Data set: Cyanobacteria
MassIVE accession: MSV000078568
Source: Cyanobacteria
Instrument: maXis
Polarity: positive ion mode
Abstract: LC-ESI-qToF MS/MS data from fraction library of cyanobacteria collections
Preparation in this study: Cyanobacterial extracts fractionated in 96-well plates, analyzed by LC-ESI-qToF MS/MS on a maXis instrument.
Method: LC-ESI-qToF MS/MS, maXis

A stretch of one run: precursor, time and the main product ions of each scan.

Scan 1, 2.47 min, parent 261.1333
peak 134.974 546 | peak 151.111 523 | peak 158.959 523 | peak 159.990 476 | peak 165.056 476 | peak 167.026 546 | peak 175.949 720 | peak 178.939 895 | peak 179.962 999 | peak 180.942 523 | peak 180.979 476 | peak 181.958 535 | peak 184.991 720 | peak 185.961 662 | peak 190.077 535 | peak 207.097 523 | peak 210.136 686 | peak 219.100 500 | peak 221.983 581 | peak 248.929 616 | peak 259.162 500 | peak 259.248 511

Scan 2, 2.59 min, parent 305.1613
peak 123.121 68 | peak 142.972 58 | peak 161.021 70 | peak 163.007 55 | peak 172.097 62 | peak 179.062 75 | peak 189.945 49 | peak 225.098 62 | peak 228.961 63 | peak 240.023 56 | peak 245.156 52 | peak 249.036 73 | peak 259.044 68 | peak 273.909 68 | peak 285.082 46 | peak 285.180 67 | peak 285.238 62 | peak 290.945 56 | peak 295.906 60 | peak 303.145 87 | peak 305.158 999

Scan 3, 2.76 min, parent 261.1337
peak 69.956 213 | peak 124.994 296 | peak 133.011 228 | peak 149.100 301 | peak 150.952 485 | peak 180.025 233 | peak 181.054 213 | peak 181.963 257 | peak 183.061 291 | peak 185.117 999 | peak 199.062 242 | peak 210.043 242 | peak 211.143 252 | peak 213.155 252 | peak 217.054 218 | peak 217.977 242 | peak 219.097 252 | peak 220.009 247 | peak 222.012 291 | peak 231.031 271 | peak 241.119 233 | peak 259.082 271

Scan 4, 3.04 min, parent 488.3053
peak 157.098 30 | peak 219.983 34 | peak 227.097 48 | peak 232.959 38 | peak 251.050 35 | peak 257.131 38 | peak 310.125 41 | peak 337.255 38 | peak 388.242 54 | peak 401.239 42 | peak 408.209 34 | peak 412.283 37 | peak 413.259 68 | peak 413.273 57 | peak 414.273 30 | peak 422.864 32 | peak 434.243 30 | peak 457.073 34 | peak 470.288 106 | peak 471.294 53 | peak 486.267 38 | peak 488.298 999

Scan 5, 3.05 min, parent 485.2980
peak 193.123 494 | peak 194.120 539 | peak 217.055 505 | peak 220.053 551 | peak 225.107 494 | peak 225.170 471 | peak 263.163 471 | peak 267.068 482 | peak 318.993 528 | peak 333.131 494 | peak 337.248 999 | peak 337.299 459 | peak 371.164 539 | peak 404.699 517 | peak 407.965 482 | peak 409.168 609 | peak 409.965 528 | peak 412.287 528 | peak 441.276 471 | peak 443.705 632 | peak 467.317 482 | peak 470.302 643

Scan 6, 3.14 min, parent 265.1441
peak 64.012 292 | peak 109.106 330 | peak 135.081 297 | peak 140.050 351 | peak 162.972 248 | peak 166.014 270 | peak 169.061 302 | peak 175.079 248 | peak 180.990 286 | peak 182.030 248 | peak 185.115 373 | peak 191.068 259 | peak 209.115 259 | peak 216.062 254 | peak 217.083 956 | peak 218.082 270 | peak 221.085 254 | peak 231.096 718 | peak 249.179 254 | peak 262.124 259 | peak 263.126 999 | peak 263.159 718

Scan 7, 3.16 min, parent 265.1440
peak 123.083 35 | peak 139.034 26 | peak 141.049 32 | peak 143.000 26 | peak 150.100 28 | peak 162.970 40 | peak 167.080 29 | peak 194.106 30 | peak 195.136 28 | peak 203.027 29 | peak 207.141 38 | peak 217.081 127 | peak 227.049 25 | peak 231.099 67 | peak 232.124 30 | peak 238.932 27 | peak 249.184 35 | peak 252.104 29 | peak 261.127 28 | peak 263.124 45 | peak 263.155 42 | peak 265.140 999

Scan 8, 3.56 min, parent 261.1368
peak 123.081 327 | peak 134.976 377 | peak 149.121 442 | peak 162.972 409 | peak 164.992 360 | peak 173.104 336 | peak 179.961 377 | peak 180.947 344 | peak 183.068 352 | peak 194.009 336 | peak 197.974 377 | peak 203.103 336 | peak 214.124 368 | peak 217.087 336 | peak 222.012 426 | peak 227.079 647 | peak 236.983 377 | peak 237.111 336 | peak 243.163 377 | peak 244.975 368 | peak 259.117 999 | peak 259.278 483

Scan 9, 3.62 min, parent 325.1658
peak 101.005 341 | peak 105.069 311 | peak 129.052 724 | peak 137.121 329 | peak 141.067 317 | peak 149.138 299 | peak 171.062 347 | peak 192.938 383 | peak 245.081 353 | peak 251.163 311 | peak 255.156 305 | peak 258.112 311 | peak 265.181 299 | peak 275.238 311 | peak 278.125 305 | peak 285.276 472 | peak 286.276 395 | peak 289.178 317 | peak 290.181 401 | peak 291.203 545 | peak 323.141 999 | peak 323.193 556

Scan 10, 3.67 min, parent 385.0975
peak 69.914 49 | peak 149.024 210 | peak 171.120 51 | peak 181.047 49 | peak 193.047 152 | peak 203.110 65 | peak 214.946 53 | peak 223.102 59 | peak 237.068 68 | peak 265.098 68 | peak 270.102 59 | peak 302.094 53 | peak 305.117 65 | peak 327.114 53 | peak 331.393 53 | peak 340.869 49 | peak 341.066 127 | peak 342.062 52 | peak 346.777 80 | peak 365.267 52 | peak 383.206 60 | peak 385.094 999

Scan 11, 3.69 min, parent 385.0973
peak 130.083 154 | peak 149.021 780 | peak 193.048 999 | peak 194.056 227 | peak 195.026 144 | peak 196.122 141 | peak 204.149 122 | peak 226.046 138 | peak 229.084 122 | peak 235.992 127 | peak 237.079 171 | peak 238.081 122 | peak 265.931 144 | peak 271.900 138 | peak 330.144 135 | peak 341.065 417 | peak 342.067 133 | peak 359.082 168 | peak 360.081 130 | peak 367.042 133 | peak 383.001 149 | peak 383.278 130

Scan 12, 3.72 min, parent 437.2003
peak 156.099 64 | peak 169.023 71 | peak 169.051 61 | peak 211.068 62 | peak 229.123 82 | peak 245.044 62 | peak 294.005 71 | peak 325.137 64 | peak 338.203 60 | peak 354.183 61 | peak 358.908 69 | peak 359.112 60 | peak 375.218 62 | peak 383.133 79 | peak 388.277 66 | peak 405.083 73 | peak 406.254 62 | peak 407.069 71 | peak 412.285 60 | peak 434.290 101 | peak 435.023 65 | peak 437.194 999

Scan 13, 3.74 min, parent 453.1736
peak 156.077 240 | peak 177.102 205 | peak 188.926 218 | peak 190.151 222 | peak 211.069 249 | peak 250.168 275 | peak 252.076 188 | peak 259.065 214 | peak 274.104 196 | peak 300.277 188 | peak 341.921 222 | peak 341.983 201 | peak 368.206 192 | peak 371.141 209 | peak 375.062 244 | peak 389.182 196 | peak 389.223 196 | peak 407.074 292 | peak 411.070 222 | peak 412.852 196 | peak 445.245 196 | peak 451.096 999

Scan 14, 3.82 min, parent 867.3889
peak 107.966 46 | peak 273.896 54 | peak 437.192 235 | peak 438.190 38 | peak 439.207 46 | peak 451.178 79 | peak 453.166 999 | peak 454.044 50 | peak 454.174 360 | peak 455.164 47 | peak 491.747 58 | peak 500.916 54 | peak 501.188 62 | peak 527.140 76 | peak 559.118 49 | peak 562.884 56 | peak 613.951 51 | peak 626.251 49 | peak 758.068 68 | peak 765.815 60 | peak 865.496 60

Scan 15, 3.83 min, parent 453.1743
peak 152.050 477 | peak 187.108 613 | peak 220.077 511 | peak 238.090 534 | peak 281.110 704 | peak 300.156 590 | peak 328.086 534 | peak 331.186 443 | peak 334.043 500 | peak 339.151 624 | peak 346.128 999 | peak 373.164 500 | peak 376.918 443 | peak 382.966 602 | peak 393.898 454 | peak 409.804 511 | peak 413.258 772 | peak 416.097 443 | peak 437.089 454 | peak 447.136 556 | peak 450.999 522 | peak 451.215 681

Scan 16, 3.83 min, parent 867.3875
peak 292.928 57 | peak 309.121 68 | peak 339.012 69 | peak 378.202 57 | peak 401.159 63 | peak 405.155 66 | peak 406.792 54 | peak 437.193 154 | peak 438.203 119 | peak 441.301 54 | peak 452.192 56 | peak 453.166 999 | peak 454.169 416 | peak 455.168 178 | peak 456.162 62 | peak 469.228 72 | peak 519.831 54 | peak 521.770 62 | peak 573.096 65 | peak 577.014 57 | peak 755.828 63 | peak 832.608 59

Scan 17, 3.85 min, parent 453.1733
peak 107.965 656 | peak 136.979 611 | peak 152.060 761 | peak 161.977 716 | peak 220.056 686 | peak 237.078 671 | peak 239.089 671 | peak 259.066 731 | peak 287.128 850 | peak 287.199 790 | peak 296.992 611 | peak 309.986 731 | peak 336.003 984 | peak 356.890 671 | peak 361.791 611 | peak 368.156 746 | peak 374.195 671 | peak 409.099 656 | peak 414.264 627 | peak 434.969 969 | peak 451.097 999 | peak 451.201 746

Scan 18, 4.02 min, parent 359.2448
peak 101.001 402 | peak 133.072 430 | peak 158.964 374 | peak 168.904 374 | peak 189.139 420 | peak 205.054 439 | peak 214.917 551 | peak 251.189 467 | peak 254.944 420 | peak 279.082 374 | peak 279.920 504 | peak 281.010 448 | peak 283.277 374 | peak 287.068 486 | peak 293.330 430 | peak 299.095 430 | peak 313.032 458 | peak 318.031 467 | peak 321.148 476 | peak 357.161 841 | peak 357.200 999 | peak 357.289 458

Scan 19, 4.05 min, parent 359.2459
peak 121.117 676 | peak 123.121 760 | peak 149.102 774 | peak 158.974 704 | peak 171.023 732 | peak 179.115 661 | peak 189.123 999 | peak 197.132 718 | peak 210.779 704 | peak 240.112 746 | peak 245.961 661 | peak 279.058 788 | peak 279.198 661 | peak 280.016 788 | peak 280.190 647 | peak 281.163 830 | peak 296.073 647 | peak 299.959 661 | peak 302.924 704 | peak 304.106 887 | peak 357.200 985 | peak 357.273 661

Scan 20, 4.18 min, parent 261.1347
peak 119.883 761 | peak 130.051 634 | peak 162.976 571 | peak 178.134 713 | peak 178.942 761 | peak 185.107 603 | peak 187.067 650 | peak 201.047 618 | peak 213.062 809 | peak 219.906 809 | peak 219.944 967 | peak 221.082 698 | peak 222.006 825 | peak 229.120 650 | peak 239.099 793 | peak 243.160 761 | peak 246.064 666 | peak 257.907 571 | peak 259.089 761 | peak 259.125 682 | peak 259.172 618 | peak 259.284 999

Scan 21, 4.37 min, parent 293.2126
peak 103.041 253 | peak 109.065 247 | peak 113.037 269 | peak 140.093 264 | peak 142.120 417 | peak 143.120 253 | peak 149.132 258 | peak 160.133 999 | peak 161.137 269 | peak 180.108 253 | peak 191.093 324 | peak 213.089 242 | peak 219.134 247 | peak 221.109 247 | peak 226.951 428 | peak 249.185 340 | peak 251.089 291 | peak 258.896 285 | peak 274.220 368 | peak 275.197 395 | peak 291.163 269 | peak 291.194 384

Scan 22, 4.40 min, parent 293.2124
peak 99.973 75 | peak 114.065 55 | peak 135.924 55 | peak 143.995 60 | peak 144.061 57 | peak 160.134 224 | peak 161.056 68 | peak 161.102 68 | peak 196.078 65 | peak 211.147 62 | peak 214.920 61 | peak 217.000 70 | peak 218.962 66 | peak 225.012 56 | peak 227.136 56 | peak 243.098 67 | peak 274.219 112 | peak 277.243 56 | peak 291.129 104 | peak 291.191 153 | peak 291.224 91 | peak 293.210 999

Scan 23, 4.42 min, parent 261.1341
peak 97.062 446 | peak 111.039 585 | peak 129.069 648 | peak 135.122 500 | peak 162.976 478 | peak 184.036 638 | peak 196.920 425 | peak 203.095 446 | peak 206.156 542 | peak 213.089 755 | peak 217.035 436 | peak 217.190 414 | peak 218.965 510 | peak 221.091 500 | peak 228.094 521 | peak 236.946 659 | peak 241.119 500 | peak 244.182 457 | peak 244.979 776 | peak 259.078 436 | peak 259.162 436 | peak 259.280 999

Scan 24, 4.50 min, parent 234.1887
peak 104.048 426 | peak 105.032 999 | peak 158.084 505 | peak 163.997 516 | peak 165.087 494 | peak 166.928 438 | peak 173.089 393 | peak 174.082 471 | peak 178.049 426 | peak 194.998 449 | peak 195.039 449 | peak 197.088 561 | peak 198.961 404 | peak 216.159 426 | peak 217.192 438 | peak 227.959 550 | peak 232.112 404

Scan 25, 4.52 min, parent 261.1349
peak 131.084 475 | peak 133.103 612 | peak 135.115 649 | peak 162.971 912 | peak 176.957 599 | peak 181.966 462 | peak 184.025 525 | peak 185.032 612 | peak 187.119 487 | peak 192.944 649 | peak 193.093 574 | peak 197.938 525 | peak 203.079 512 | peak 213.912 487 | peak 219.107 649 | peak 219.136 574 | peak 220.970 500 | peak 240.134 512 | peak 249.734 512 | peak 259.076 837 | peak 259.170 637 | peak 259.282 999

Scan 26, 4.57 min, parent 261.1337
peak 115.075 74 | peak 128.063 64 | peak 147.081 62 | peak 150.947 75 | peak 155.044 59 | peak 156.052 62 | peak 178.945 56 | peak 181.958 63 | peak 184.063 57 | peak 187.108 66 | peak 188.087 60 | peak 190.947 64 | peak 191.068 56 | peak 199.026 75 | peak 199.914 64 | peak 217.082 64 | peak 219.974 70 | peak 220.157 57 | peak 237.879 56 | peak 259.071 57 | peak 259.281 108 | peak 261.130 999

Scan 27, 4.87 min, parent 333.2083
peak 133.059 80 | peak 145.025 152 | peak 171.133 71 | peak 173.090 139 | peak 188.080 71 | peak 195.101 82 | peak 206.126 209 | peak 207.098 655 | peak 209.111 92 | peak 229.079 109 | peak 246.157 999 | peak 247.129 151 | peak 247.162 102 | peak 248.160 72 | peak 275.203 101 | peak 287.162 335 | peak 288.165 143 | peak 313.171 203 | peak 314.163 72 | peak 315.187 131 | peak 316.198 87 | peak 331.179 88

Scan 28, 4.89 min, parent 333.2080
peak 173.090 80 | peak 188.076 142 | peak 195.103 84 | peak 206.128 219 | peak 207.098 826 | peak 209.113 65 | peak 217.079 105 | peak 229.084 110 | peak 230.076 66 | peak 246.158 999 | peak 247.131 116 | peak 247.164 107 | peak 275.203 63 | peak 287.163 392 | peak 291.176 98 | peak 291.200 69 | peak 295.167 67 | peak 307.158 65 | peak 313.176 163 | peak 331.158 68 | peak 331.186 126 | peak 333.203 445

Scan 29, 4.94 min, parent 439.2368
peak 156.094 367 | peak 170.031 367 | peak 207.089 345 | peak 211.074 345 | peak 214.917 382 | peak 235.103 352 | peak 235.204 360 | peak 267.146 323 | peak 275.199 360 | peak 288.916 323 | peak 299.195 308 | peak 307.155 330 | peak 314.075 389 | peak 317.903 330 | peak 336.208 360 | peak 337.172 375 | peak 343.184 352 | peak 347.200 397 | peak 383.216 316 | peak 395.076 382 | peak 398.172 330 | peak 437.233 999

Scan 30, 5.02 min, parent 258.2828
peak 107.084 459 | peak 111.077 387 | peak 127.965 378 | peak 144.105 441 | peak 145.103 387 | peak 151.102 414 | peak 161.926 396 | peak 163.167 396 | peak 165.021 351 | peak 171.034 576 | peak 177.943 369 | peak 189.163 666 | peak 201.095 396 | peak 202.996 531 | peak 207.172 342 | peak 211.031 405 | peak 211.205 387 | peak 218.942 387 | peak 223.063 711 | peak 227.106 423 | peak 232.987 351 | peak 256.262 999

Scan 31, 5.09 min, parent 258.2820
peak 107.084 456 | peak 125.128 532 | peak 139.147 521 | peak 140.992 716 | peak 152.143 488 | peak 156.096 521 | peak 165.171 586 | peak 188.073 488 | peak 189.164 999 | peak 195.020 695 | peak 205.109 575 | peak 207.168 488 | peak 210.927 651 | peak 211.071 456 | peak 212.122 445 | peak 213.004 467 | peak 214.908 478 | peak 219.083 488 | peak 226.133 456 | peak 228.157 488 | peak 256.256 836 | peak 256.303 575

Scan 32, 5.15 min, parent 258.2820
peak 112.047 49 | peak 113.060 41 | peak 121.097 55 | peak 133.097 47 | peak 135.120 59 | peak 158.120 47 | peak 165.128 67 | peak 189.164 49 | peak 199.915 50 | peak 204.869 49 | peak 209.053 55 | peak 217.208 49 | peak 218.942 45 | peak 225.182 45 | peak 236.941 56 | peak 239.198 56 | peak 240.282 55 | peak 243.104 45 | peak 256.147 43 | peak 256.255 45 | peak 256.296 102 | peak 258.278 999

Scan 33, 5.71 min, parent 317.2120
peak 95.012 120 | peak 103.052 217 | peak 123.081 120 | peak 125.101 146 | peak 125.119 141 | peak 128.057 117 | peak 149.061 133 | peak 155.061 235 | peak 156.063 130 | peak 191.017 540 | peak 192.021 185 | peak 221.138 136 | peak 222.805 120 | peak 225.271 123 | peak 227.058 128 | peak 243.088 130 | peak 256.892 128 | peak 259.297 128 | peak 265.211 133 | peak 315.167 188 | peak 315.223 999 | peak 315.288 120

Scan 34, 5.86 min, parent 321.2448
peak 127.111 236 | peak 127.153 317 | peak 155.059 502 | peak 183.115 220 | peak 193.118 297 | peak 216.042 266 | peak 221.227 225 | peak 242.106 241 | peak 249.149 236 | peak 249.253 225 | peak 262.983 246 | peak 267.267 236 | peak 275.194 384 | peak 280.237 236 | peak 282.909 256 | peak 298.034 241 | peak 301.216 456 | peak 302.336 241 | peak 307.078 297 | peak 317.207 384 | peak 319.136 333 | peak 319.224 999

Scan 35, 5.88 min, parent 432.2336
peak 154.999 83 | peak 192.066 70 | peak 206.116 80 | peak 226.949 210 | peak 243.110 70 | peak 262.054 62 | peak 267.172 67 | peak 288.939 84 | peak 292.063 75 | peak 308.041 73 | peak 353.223 62 | peak 362.932 70 | peak 377.347 86 | peak 387.854 84 | peak 392.970 80 | peak 396.066 93 | peak 396.236 81 | peak 399.849 68 | peak 429.197 71 | peak 429.318 76 | peak 430.191 63 | peak 432.227 999

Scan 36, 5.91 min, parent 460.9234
peak 122.979 172 | peak 132.976 326 | peak 134.971 202 | peak 183.999 712 | peak 203.025 305 | peak 221.973 287 | peak 254.153 163 | peak 255.951 999 | peak 256.959 175 | peak 257.947 848 | peak 259.950 226 | peak 272.980 290 | peak 274.977 335 | peak 331.941 157 | peak 342.028 190 | peak 372.231 220 | peak 422.934 244 | peak 424.944 305 | peak 426.932 244 | peak 458.917 600 | peak 459.246 187 | peak 459.326 426

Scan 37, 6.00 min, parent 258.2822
peak 137.971 130 | peak 150.132 117 | peak 151.971 130 | peak 156.980 117 | peak 161.041 156 | peak 161.134 114 | peak 169.116 164 | peak 177.945 130 | peak 189.101 112 | peak 190.162 130 | peak 193.973 146 | peak 200.886 107 | peak 211.204 122 | peak 211.986 151 | peak 213.004 122 | peak 217.099 107 | peak 217.994 104 | peak 232.935 109 | peak 239.231 107 | peak 241.159 114 | peak 256.264 320 | peak 256.300 999

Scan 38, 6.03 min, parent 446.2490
peak 120.086 21 | peak 178.166 21 | peak 195.983 23 | peak 219.063 25 | peak 243.936 21 | peak 262.173 19 | peak 311.941 21 | peak 320.795 21 | peak 341.943 26 | peak 350.900 25 | peak 359.195 21 | peak 367.206 21 | peak 375.100 22 | peak 383.152 23 | peak 400.956 25 | peak 401.263 22 | peak 410.259 19 | peak 425.183 23 | peak 428.321 21 | peak 443.152 20 | peak 444.086 26 | peak 446.243 999

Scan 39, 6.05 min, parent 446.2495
peak 103.033 602 | peak 133.089 749 | peak 144.007 624 | peak 198.838 465 | peak 220.943 500 | peak 226.950 817 | peak 233.938 500 | peak 241.085 477 | peak 265.003 488 | peak 295.150 488 | peak 361.232 613 | peak 363.197 556 | peak 365.143 999 | peak 381.188 522 | peak 391.890 511 | peak 403.439 511 | peak 406.166 477 | peak 407.185 522 | peak 410.269 511 | peak 411.284 568 | peak 431.808 477 | peak 444.099 488

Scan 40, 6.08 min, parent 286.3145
peak 156.991 620 | peak 161.089 581 | peak 187.166 531 | peak 189.166 695 | peak 201.881 468 | peak 202.894 544 | peak 203.993 468 | peak 215.957 506 | peak 220.933 569 | peak 221.156 632 | peak 223.953 620 | peak 225.182 442 | peak 238.103 581 | peak 247.233 455 | peak 267.192 531 | peak 268.299 480 | peak 284.296 999

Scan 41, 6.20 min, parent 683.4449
peak 107.970 865 | peak 121.072 597 | peak 170.098 611 | peak 185.102 716 | peak 220.934 597 | peak 223.120 597 | peak 289.058 641 | peak 316.893 641 | peak 359.195 611 | peak 371.162 999 | peak 372.192 775 | peak 399.885 716 | peak 414.078 641 | peak 461.894 641 | peak 469.966 806 | peak 484.860 761 | peak 518.236 686 | peak 601.011 626 | peak 604.128 731 | peak 612.502 597 | peak 679.594 775 | peak 680.517 716

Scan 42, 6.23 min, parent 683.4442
peak 140.069 22 | peak 170.098 23 | peak 199.091 22 | peak 257.100 24 | peak 266.149 24 | peak 274.081 23 | peak 283.964 22 | peak 288.131 31 | peak 299.112 26 | peak 307.053 23 | peak 317.251 26 | peak 319.036 28 | peak 348.180 24 | peak 361.241 35 | peak 372.177 24 | peak 419.205 33 | peak 491.169 24 | peak 546.214 23 | peak 606.600 38 | peak 610.838 23 | peak 681.457 27 | peak 683.434 999

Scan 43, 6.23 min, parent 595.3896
peak 185.078 734 | peak 243.113 897 | peak 274.133 999 | peak 340.241 918 | peak 352.894 877 | peak 362.932 795 | peak 479.367 734 | peak 480.793 857 | peak 509.273 877 | peak 511.290 816 | peak 529.331 754 | peak 593.360 857

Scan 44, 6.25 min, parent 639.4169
peak 158.964 24 | peak 171.060 22 | peak 175.108 22 | peak 200.103 22 | peak 214.116 22 | peak 271.136 22 | peak 322.147 21 | peak 504.137 22 | peak 521.234 24 | peak 525.783 22 | peak 528.800 24 | peak 561.402 24 | peak 572.282 25 | peak 592.463 21 | peak 598.826 22 | peak 618.456 28 | peak 624.425 27 | peak 629.653 24 | peak 636.413 24 | peak 636.915 22 | peak 637.376 23 | peak 639.409 999

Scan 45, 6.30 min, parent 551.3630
peak 158.964 31 | peak 171.055 29 | peak 195.101 37 | peak 199.087 29 | peak 205.049 32 | peak 216.095 31 | peak 251.019 35 | peak 264.926 30 | peak 276.051 35 | peak 288.936 37 | peak 311.211 31 | peak 340.205 29 | peak 465.257 31 | peak 466.252 47 | peak 466.925 33 | peak 477.773 37 | peak 504.299 44 | peak 510.931 33 | peak 510.985 31 | peak 532.399 31 | peak 540.850 33 | peak 551.355 999

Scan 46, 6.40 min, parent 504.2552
peak 142.057 647 | peak 177.118 970 | peak 183.101 605 | peak 232.094 549 | peak 232.911 999 | peak 237.164 661 | peak 252.914 507 | peak 259.117 563 | peak 264.991 591 | peak 267.823 563 | peak 286.323 535 | peak 306.231 577 | peak 311.158 746 | peak 379.186 661 | peak 381.196 732 | peak 421.220 507 | peak 435.248 549 | peak 443.273 563 | peak 451.203 563 | peak 455.517 732 | peak 464.743 605 | peak 486.066 535

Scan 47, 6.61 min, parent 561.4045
peak 224.929 348 | peak 226.950 604 | peak 231.061 441 | peak 288.918 372 | peak 302.180 418 | peak 306.241 465 | peak 326.883 616 | peak 342.874 465 | peak 376.848 465 | peak 399.022 407 | peak 424.909 430 | peak 438.809 488 | peak 496.884 430 | peak 507.741 453 | peak 514.197 523 | peak 518.774 418 | peak 533.188 418 | peak 547.344 430 | peak 559.240 535 | peak 559.320 999

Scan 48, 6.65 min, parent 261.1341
peak 132.989 519 | peak 133.069 392 | peak 171.066 548 | peak 176.039 392 | peak 179.961 607 | peak 181.049 440 | peak 182.932 509 | peak 197.980 372 | peak 200.103 343 | peak 200.926 353 | peak 203.107 431 | peak 208.932 490 | peak 215.078 392 | peak 219.110 450 | peak 221.050 362 | peak 245.110 470 | peak 250.871 411 | peak 257.857 382 | peak 258.272 431 | peak 259.076 774 | peak 259.120 725 | peak 259.289 999

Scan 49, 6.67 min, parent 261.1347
peak 110.067 313 | peak 129.113 336 | peak 130.085 410 | peak 138.058 313 | peak 140.916 388 | peak 148.113 313 | peak 159.127 373 | peak 165.123 410 | peak 167.034 261 | peak 177.007 410 | peak 189.016 298 | peak 189.118 328 | peak 199.917 328 | peak 202.158 276 | peak 203.101 336 | peak 214.917 298 | peak 231.101 306 | peak 240.128 388 | peak 259.089 455 | peak 259.110 336 | peak 259.282 999

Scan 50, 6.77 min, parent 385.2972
peak 90.037 599 | peak 103.062 615 | peak 135.088 799 | peak 139.075 799 | peak 147.994 646 | peak 149.100 999 | peak 176.079 707 | peak 223.171 723 | peak 231.146 707 | peak 237.121 738 | peak 257.183 815 | peak 284.159 569 | peak 292.775 553 | peak 315.162 615 | peak 333.011 877 | peak 345.948 599 | peak 346.166 815 | peak 367.343 553 | peak 378.059 769 | peak 382.268 646 | peak 383.161 553 | peak 383.276 569

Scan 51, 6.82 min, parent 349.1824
peak 162.018 58 | peak 187.147 46 | peak 194.110 56 | peak 205.157 60 | peak 216.106 50 | peak 235.127 44 | peak 270.318 44 | peak 278.889 53 | peak 282.902 62 | peak 294.135 67 | peak 301.924 47 | peak 301.986 45 | peak 304.263 66 | peak 308.066 52 | peak 311.070 42 | peak 322.244 52 | peak 338.071 42 | peak 347.258 150 | peak 349.178 999

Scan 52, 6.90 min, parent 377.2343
peak 123.037 76 | peak 127.028 81 | peak 171.175 81 | peak 183.217 89 | peak 195.120 89 | peak 199.029 98 | peak 207.037 92 | peak 209.122 120 | peak 223.127 94 | peak 241.132 83 | peak 275.890 102 | peak 277.097 81 | peak 283.264 102 | peak 297.082 76 | peak 301.140 87 | peak 309.193 133 | peak 311.127 76 | peak 312.121 85 | peak 337.128 76 | peak 340.106 98 | peak 356.898 78 | peak 377.229 999

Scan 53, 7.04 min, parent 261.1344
peak 102.092 228 | peak 110.052 200 | peak 113.966 190 | peak 133.097 257 | peak 144.002 243 | peak 158.962 176 | peak 178.953 205 | peak 186.084 271 | peak 188.117 233 | peak 189.162 209 | peak 216.145 200 | peak 216.941 190 | peak 220.139 224 | peak 220.261 205 | peak 236.977 238 | peak 243.080 266 | peak 243.166 200 | peak 257.099 214 | peak 258.138 205 | peak 258.275 999 | peak 259.082 190 | peak 259.281 205

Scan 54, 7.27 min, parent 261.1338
peak 125.121 336 | peak 126.091 378 | peak 129.985 394 | peak 133.048 394 | peak 150.061 386 | peak 156.067 294 | peak 171.993 319 | peak 192.935 269 | peak 197.152 411 | peak 210.127 470 | peak 212.856 319 | peak 217.237 369 | peak 234.002 311 | peak 237.084 294 | peak 259.080 999 | peak 259.280 638

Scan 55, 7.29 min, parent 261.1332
peak 119.061 63 | peak 135.055 58 | peak 150.088 63 | peak 152.930 66 | peak 158.969 57 | peak 178.950 62 | peak 187.056 47 | peak 195.178 71 | peak 196.929 66 | peak 198.956 54 | peak 208.144 92 | peak 217.190 51 | peak 218.056 58 | peak 220.095 63 | peak 239.127 65 | peak 248.916 76 | peak 258.276 51 | peak 259.078 71 | peak 259.109 69 | peak 259.172 51 | peak 259.281 168 | peak 261.131 999

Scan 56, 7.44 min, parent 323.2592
peak 113.098 360 | peak 138.135 387 | peak 146.068 405 | peak 151.116 468 | peak 163.149 369 | peak 174.995 405 | peak 189.085 351 | peak 210.130 513 | peak 211.147 360 | peak 233.072 378 | peak 245.175 387 | peak 263.897 432 | peak 270.884 531 | peak 277.259 387 | peak 282.922 351 | peak 285.284 567 | peak 287.237 441 | peak 294.284 414 | peak 294.681 477 | peak 308.268 378 | peak 321.158 999 | peak 321.234 927

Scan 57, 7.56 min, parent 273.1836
peak 96.088 300 | peak 126.134 293 | peak 143.067 361 | peak 154.076 263 | peak 185.980 293 | peak 201.132 428 | peak 212.214 624 | peak 225.119 376 | peak 229.220 752 | peak 230.220 999 | peak 230.953 308 | peak 231.224 286 | peak 248.231 368 | peak 249.243 308 | peak 271.081 308 | peak 271.123 286

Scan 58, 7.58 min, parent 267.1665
peak 95.091 66 | peak 109.100 49 | peak 113.138 66 | peak 127.144 79 | peak 129.983 67 | peak 137.129 88 | peak 149.129 100 | peak 155.108 81 | peak 159.110 62 | peak 178.950 91 | peak 193.190 83 | peak 197.994 62 | peak 208.144 93 | peak 211.209 255 | peak 224.111 76 | peak 229.215 999 | peak 233.190 62 | peak 247.164 73 | peak 267.163 265

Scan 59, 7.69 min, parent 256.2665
peak 84.042 16 | peak 107.908 20 | peak 119.083 21 | peak 129.052 16 | peak 131.104 18 | peak 133.080 17 | peak 145.031 19 | peak 157.115 22 | peak 173.128 21 | peak 177.049 18 | peak 189.087 16 | peak 189.164 21 | peak 204.883 18 | peak 207.174 19 | peak 210.973 16 | peak 213.920 19 | peak 215.124 16 | peak 229.078 19 | peak 238.084 19 | peak 239.151 22 | peak 250.936 17 | peak 256.263 999

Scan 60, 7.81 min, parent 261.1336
peak 105.068 56 | peak 161.062 45 | peak 168.098 51 | peak 189.115 56 | peak 196.937 45 | peak 211.931 45 | peak 217.015 44 | peak 221.148 47 | peak 241.271 38 | peak 259.074 158 | peak 259.108 43 | peak 259.138 28 | peak 259.220 41 | peak 259.281 164 | peak 261.131 999

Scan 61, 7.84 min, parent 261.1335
peak 128.878 49 | peak 139.994 53 | peak 140.036 49 | peak 143.024 69 | peak 144.002 59 | peak 181.114 51 | peak 183.063 57 | peak 201.951 55 | peak 202.101 59 | peak 206.931 74 | peak 208.138 70 | peak 220.932 58 | peak 259.083 204 | peak 259.116 59 | peak 259.207 59 | peak 259.236 47 | peak 259.279 92 | peak 261.130 999

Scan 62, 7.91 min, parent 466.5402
peak 133.982 415 | peak 156.803 339 | peak 185.115 466 | peak 213.097 322 | peak 242.279 322 | peak 265.960 585 | peak 311.189 440 | peak 327.938 423 | peak 370.044 390 | peak 375.871 483 | peak 388.050 567 | peak 399.897 339 | peak 404.971 330 | peak 423.207 330 | peak 426.218 339 | peak 446.303 356 | peak 451.371 347 | peak 463.282 373 | peak 463.473 347 | peak 463.777 999 | peak 464.262 508 | peak 464.306 788

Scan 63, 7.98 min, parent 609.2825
peak 128.953 451 | peak 158.961 461 | peak 226.948 672 | peak 227.956 490 | peak 255.141 480 | peak 271.973 461 | peak 334.957 624 | peak 386.241 509 | peak 421.239 586 | peak 436.203 490 | peak 437.776 547 | peak 439.026 653 | peak 457.235 461 | peak 470.005 500 | peak 471.840 490 | peak 476.195 538 | peak 515.237 691 | peak 521.222 595 | peak 522.268 999 | peak 531.235 480 | peak 549.251 528 | peak 589.609 480
